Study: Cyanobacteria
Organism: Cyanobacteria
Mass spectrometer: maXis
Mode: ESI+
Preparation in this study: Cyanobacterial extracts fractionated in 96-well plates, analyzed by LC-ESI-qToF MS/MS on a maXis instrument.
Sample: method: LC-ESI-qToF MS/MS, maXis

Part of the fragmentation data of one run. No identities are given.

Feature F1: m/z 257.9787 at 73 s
strong (>30%): 178.945
medium (5-30%): 133.103 134.955 147.116 162.981 177.948 179.964 182.963 196.957 256.263

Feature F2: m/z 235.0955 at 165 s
strong (>30%): 97.028 143.069 171.064 235.094
medium (5-30%): 111.043 139.040 156.098 157.049 172.068 175.058

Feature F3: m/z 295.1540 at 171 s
strong (>30%): 219.099 295.152
medium (5-30%): 181.118 185.069 213.083 235.125 237.112 238.120 241.117 293.138

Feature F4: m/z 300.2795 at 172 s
strong (>30%): 300.276
medium (5-30%): 103.048 140.143 181.120 209.152 220.101 223.094 263.173 263.725 298.200

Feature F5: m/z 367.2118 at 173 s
strong (>30%): 365.194 367.207
medium (5-30%): 137.025 147.079 159.086 211.069 233.118 289.138 301.293 365.145

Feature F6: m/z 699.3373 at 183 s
strong (>30%): 361.162
medium (5-30%): 63.090 269.998 359.149 360.107 362.123 363.174 395.186 403.158 697.324

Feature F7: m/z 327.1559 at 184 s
strong (>30%): 327.151
medium (5-30%): 107.096 109.068 175.108 261.150 289.176 307.190 308.194 325.158 325.196

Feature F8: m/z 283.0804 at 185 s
strong (>30%): 281.134 283.079
medium (5-30%): 111.122 131.117 213.118 223.093 235.094 239.087 240.090 281.099

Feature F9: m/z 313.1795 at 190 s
strong (>30%): 237.145
medium (5-30%): 105.068 175.152 177.096 179.150 210.152 211.066 298.013 311.166 313.178

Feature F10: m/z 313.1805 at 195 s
strong (>30%): 313.179
medium (5-30%): 311.161
weak (<5%): 193.890 219.135 231.083 235.171 237.143 275.198 284.120 285.006

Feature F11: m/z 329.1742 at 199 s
strong (>30%): 329.171
medium (5-30%): 135.047 149.055 168.105 225.146 249.115 260.093 270.122 313.181 327.152

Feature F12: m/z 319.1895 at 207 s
strong (>30%): 319.188
medium (5-30%): 103.052 139.107 161.101 190.060 228.092 243.139 299.158 317.129 317.169

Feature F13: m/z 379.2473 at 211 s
strong (>30%): 379.244
medium (5-30%): 238.949 256.906 376.242 377.230
weak (<5%): 208.086 309.161 317.993 363.120 368.762

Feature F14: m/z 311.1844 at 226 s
strong (>30%): 137.021 311.180
medium (5-30%): 221.149 222.155 235.137 261.138 263.159 275.188 279.155 291.195

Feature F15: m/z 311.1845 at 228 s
strong (>30%): 221.151 311.183
medium (5-30%): 135.117 137.021 181.092 217.158 235.125 263.163 279.158 291.195

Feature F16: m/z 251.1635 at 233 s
strong (>30%): 251.162
medium (5-30%): 95.084 123.080 153.028 153.092 173.012 205.168 227.092 243.108 249.183

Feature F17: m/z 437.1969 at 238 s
strong (>30%): 437.192
medium (5-30%): 181.086 214.104 249.199 251.180 267.078 295.161 327.673 393.114 399.232

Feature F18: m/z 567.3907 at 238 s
strong (>30%): 295.187
medium (5-30%): 155.073 171.104 195.056 229.117 289.123 296.189 299.113 308.179 347.139

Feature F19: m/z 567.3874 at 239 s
strong (>30%): 295.188
medium (5-30%): 163.108 221.156 253.222 286.183 291.195 296.190 365.894 433.037 547.309

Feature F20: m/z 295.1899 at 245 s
strong (>30%): 295.186
medium (5-30%): 139.008 140.913 239.247 241.160 249.181 255.132 259.167 260.171 293.171

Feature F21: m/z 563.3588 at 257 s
strong (>30%): 293.172
medium (5-30%): 251.199 253.174 263.138 291.191 294.173 295.181 320.195 426.707 538.156

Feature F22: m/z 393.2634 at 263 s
strong (>30%): 393.261
medium (5-30%): 205.086 258.913 279.126 292.872 301.093 352.040 358.206 375.150 391.204

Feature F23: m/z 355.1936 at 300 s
strong (>30%): 355.191
medium (5-30%): 325.182
weak (<5%): 161.053 233.075 261.183 268.139 279.196 283.959 326.185 353.224

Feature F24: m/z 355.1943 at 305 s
strong (>30%): 355.192
medium (5-30%): 325.180
weak (<5%): 149.056 261.182 268.141 277.174 326.182 327.181

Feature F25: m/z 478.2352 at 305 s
strong (>30%): 478.235
medium (5-30%): 111.122 119.092 235.900 251.129 349.133 400.099
weak (<5%): 384.166 448.172 476.325

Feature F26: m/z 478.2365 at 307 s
strong (>30%): 478.232
weak (<5%): 299.145 347.996 373.063 373.259 380.981 417.169 417.824 437.309 468.225

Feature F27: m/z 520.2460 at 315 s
strong (>30%): 520.243
medium (5-30%): 203.070 233.072 344.131 367.128 440.215
weak (<5%): 235.137 259.093 364.133 400.259

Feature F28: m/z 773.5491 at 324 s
strong (>30%): 398.265
medium (5-30%): 399.269 400.268
weak (<5%): 146.098 303.169 397.036 491.333 547.034 663.803 701.753

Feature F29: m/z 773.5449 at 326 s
strong (>30%): 398.265
medium (5-30%): 293.113 361.233 397.210 399.268 437.277 448.257 452.205 462.236 703.399

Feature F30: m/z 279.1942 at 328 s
strong (>30%): 279.193
medium (5-30%): 157.115 161.127 167.142 180.987 203.184 239.189 263.203 264.092 277.176

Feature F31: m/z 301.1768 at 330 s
strong (>30%): 301.175
medium (5-30%): 169.100
weak (<5%): 105.071 116.060 135.077 157.992 173.130 209.087 235.155 263.206

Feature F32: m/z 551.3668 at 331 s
strong (>30%): 263.132 281.142 295.158 313.169 551.363
medium (5-30%): 282.145 296.162 299.154 314.171 331.179

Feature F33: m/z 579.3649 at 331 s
strong (>30%): 301.174 579.361
medium (5-30%): 279.200 321.127 321.205 322.135 323.216 325.174 562.329 563.334

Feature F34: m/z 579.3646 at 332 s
strong (>30%): 301.175 579.359
medium (5-30%): 242.282 279.195 302.176 319.127 321.133 325.177 562.331 563.321

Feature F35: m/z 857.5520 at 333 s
strong (>30%): 301.175 857.546
medium (5-30%): 302.178 579.362
weak (<5%): 295.154 313.172 580.361

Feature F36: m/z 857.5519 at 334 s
strong (>30%): 301.174 857.544
medium (5-30%): 302.177 579.358 580.361
weak (<5%): 551.357

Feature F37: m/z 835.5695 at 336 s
strong (>30%): 301.175 579.361
medium (5-30%): 302.178 580.363
weak (<5%): 581.364

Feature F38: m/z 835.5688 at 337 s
strong (>30%): 301.176 579.360
medium (5-30%): 302.177 580.362
weak (<5%): 581.368

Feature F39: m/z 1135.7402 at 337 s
strong (>30%): 301.175 579.360 857.543 1135.737
medium (5-30%): 302.176 303.179 580.361 581.361 853.541 858.543

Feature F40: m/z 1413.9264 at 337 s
strong (>30%): 579.358 857.547 858.551
medium (5-30%): 301.176 580.361 859.554 860.549 1129.762 1130.718 1413.914

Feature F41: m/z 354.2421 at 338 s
strong (>30%): 279.192 354.239
medium (5-30%): 100.076 191.072 325.181
weak (<5%): 203.050 213.134 234.134 311.124 331.136

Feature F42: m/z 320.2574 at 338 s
strong (>30%): 320.254
medium (5-30%): 107.090 189.164 193.051 199.135 213.068 247.215 267.118 275.205 279.192

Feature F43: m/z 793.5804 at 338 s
strong (>30%): 281.167 317.191 473.314 491.331 537.373 538.373
medium (5-30%): 282.173 299.177 301.181 509.340

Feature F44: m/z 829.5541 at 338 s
strong (>30%): 301.173 573.344 579.359
medium (5-30%): 569.340 574.345 575.348 577.338
weak (<5%): 302.173 313.165

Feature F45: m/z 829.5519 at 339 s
strong (>30%): 301.173 573.344
medium (5-30%): 569.333 574.346 575.349 579.359
weak (<5%): 316.126 552.250 570.324 577.345

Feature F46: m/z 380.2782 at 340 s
strong (>30%): 279.193 280.198
medium (5-30%): 263.129 281.155 282.139 295.158 299.162 313.162 330.241 362.259

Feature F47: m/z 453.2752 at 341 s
strong (>30%): 453.271
medium (5-30%): 65.927 198.052 214.101 226.127 283.225 331.178 404.887 413.280 450.246

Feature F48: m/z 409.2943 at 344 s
strong (>30%): 409.291
medium (5-30%): 111.074 161.979 202.093 223.152 272.075 279.166 297.169 386.682 407.277

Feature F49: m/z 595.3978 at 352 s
strong (>30%): 301.174 339.192 340.194
medium (5-30%): 161.099 279.186 279.219 302.178 337.197 562.332 593.369

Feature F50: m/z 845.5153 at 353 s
strong (>30%): 351.186 589.377 590.379
medium (5-30%): 301.175 333.170 369.199 370.198 437.274 573.346 593.357

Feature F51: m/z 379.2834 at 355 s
strong (>30%): 279.193 280.194 379.281
medium (5-30%): 263.135 281.140 295.154 301.176 313.163 331.175 331.202

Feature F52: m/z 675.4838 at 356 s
strong (>30%): 301.176
medium (5-30%): 202.883 229.175 263.137 302.180 317.212 380.275 383.216 421.239 673.407

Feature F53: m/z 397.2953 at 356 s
strong (>30%): 397.293
medium (5-30%): 254.182 269.173 295.187 317.211 323.217 361.238 363.249 379.282
weak (<5%): 284.189

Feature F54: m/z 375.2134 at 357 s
strong (>30%): 279.192
medium (5-30%): 216.130 225.185 263.132 281.143 295.155 331.189 339.286 373.235 375.208

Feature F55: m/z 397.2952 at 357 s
strong (>30%): 397.292
medium (5-30%): 254.182 295.186 296.190 323.215 363.248 379.280 380.282
weak (<5%): 317.206 361.232

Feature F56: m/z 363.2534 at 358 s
strong (>30%): 363.249
medium (5-30%): 87.938 107.085 173.031 226.948 249.081 278.207 301.169 328.727 361.235

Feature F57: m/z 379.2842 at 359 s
strong (>30%): 379.283
medium (5-30%): 279.192 280.198 295.158
weak (<5%): 206.117 207.115 301.173 313.170 362.268 377.232

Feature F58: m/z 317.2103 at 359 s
strong (>30%): 317.207
medium (5-30%): 105.068 163.091 219.098 287.161
weak (<5%): 162.101 193.082 221.118 299.198 315.223

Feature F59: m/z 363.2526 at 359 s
strong (>30%): 363.250
medium (5-30%): 123.001 134.101 159.117 205.100 269.165 278.228 281.212 301.211 361.234

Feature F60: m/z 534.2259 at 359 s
strong (>30%): 279.193
medium (5-30%): 280.195 534.223
